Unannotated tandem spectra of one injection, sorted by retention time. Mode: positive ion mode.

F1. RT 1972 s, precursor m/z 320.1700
s (>20%) at m/z 202.9016, 129.9355, 100.0473.
m (5-20%) at m/z 282.7961, 226.9626, 226.9250, 188.0157, 167.0805, 147.0802, 145.0292, 141.0624, 113.0645, 111.0762, 100.0953.

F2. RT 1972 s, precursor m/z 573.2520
s (>20%) at m/z 573.2517, 343.1360.
m (5-20%) at m/z 501.2244, 344.1361.
w (<5%) at m/z 502.2299, 485.2050, 457.1910, 413.1629, 368.8098, 273.1360, 271.1172, 260.8512, 253.1034, 221.0489.

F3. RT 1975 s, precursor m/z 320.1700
s (>20%) at m/z 198.8851, 144.9144, 101.0470, 100.0453.
m (5-20%) at m/z 263.0923, 220.9212, 213.8807, 202.9144, 174.0788, 142.0740, 141.1172, 128.9273, 120.0818, 120.0082.

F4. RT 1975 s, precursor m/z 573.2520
s (>20%) at m/z 573.2532, 343.1364.
m (5-20%) at m/z 501.2290.
w (<5%) at m/z 502.2184, 400.8505, 345.1382, 344.1373, 271.1100, 253.1113, 217.1020, 207.0920.

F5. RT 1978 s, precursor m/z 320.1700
s (>20%) at m/z 202.9056, 145.0966, 134.0384, 100.0470.
m (5-20%) at m/z 287.1986, 231.0800, 190.9400, 187.0823, 159.1181, 157.1990, 157.0991, 149.0216, 141.0707, 125.0443.

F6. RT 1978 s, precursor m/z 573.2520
s (>20%) at m/z 573.2521, 343.1358.
m (5-20%) at m/z 501.2284.
w (<5%) at m/z 502.2321, 457.1861, 285.1415, 271.1498, 255.1060, 253.1022, 227.0694, 160.8248, 155.9794, 140.1179, 140.0660.

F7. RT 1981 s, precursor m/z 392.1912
s (>20%) at m/z 320.8364, 170.0118, 102.0910, 100.0478.
m (5-20%) at m/z 315.8097, 274.8309, 232.8647, 220.9133, 200.9565, 186.8919, 180.8588, 172.8572, 167.0316, 108.0417.

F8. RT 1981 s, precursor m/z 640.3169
s (>20%) at m/z 585.2382, 481.1672, 101.0473, 100.0459.
m (5-20%) at m/z 613.3009, 549.8274, 524.1630, 469.2817, 455.2062, 407.1265, 381.1579, 330.1559, 283.0555, 191.0655.

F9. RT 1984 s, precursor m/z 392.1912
s (>20%) at m/z 303.7929, 214.8542, 181.0479, 156.8892, 145.0495, 136.9294, 127.0777, 107.0776, 100.0459.
m (5-20%) at m/z 299.2059, 207.0773, 183.8876, 145.0855, 115.0091.

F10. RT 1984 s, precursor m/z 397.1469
s (>20%) at m/z 237.0157, 210.9301, 208.9285, 173.0639, 167.0138, 136.0619, 129.8803, 101.0539.
m (5-20%) at m/z 367.1071, 221.1344, 174.8773, 161.0611, 147.0848, 121.0416.

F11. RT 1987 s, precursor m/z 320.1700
s (>20%) at m/z 232.8664, 201.9174, 184.9162, 100.0471.
m (5-20%) at m/z 265.9196, 219.1174, 214.8552, 202.9016, 181.0124, 157.9194, 137.0050, 125.0664, 123.8694, 105.0745.

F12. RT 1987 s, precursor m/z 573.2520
s (>20%) at m/z 573.2503, 501.2302, 343.1352.
m (5-20%) at m/z 502.2314.
w (<5%) at m/z 497.1448, 485.2263, 383.7105, 354.1716, 344.1433, 289.1211, 274.1119, 193.0219, 177.0791, 111.1128.

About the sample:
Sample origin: Homo sapiens
Mass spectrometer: 6530 QTOF
Time: 1 h
Dataset: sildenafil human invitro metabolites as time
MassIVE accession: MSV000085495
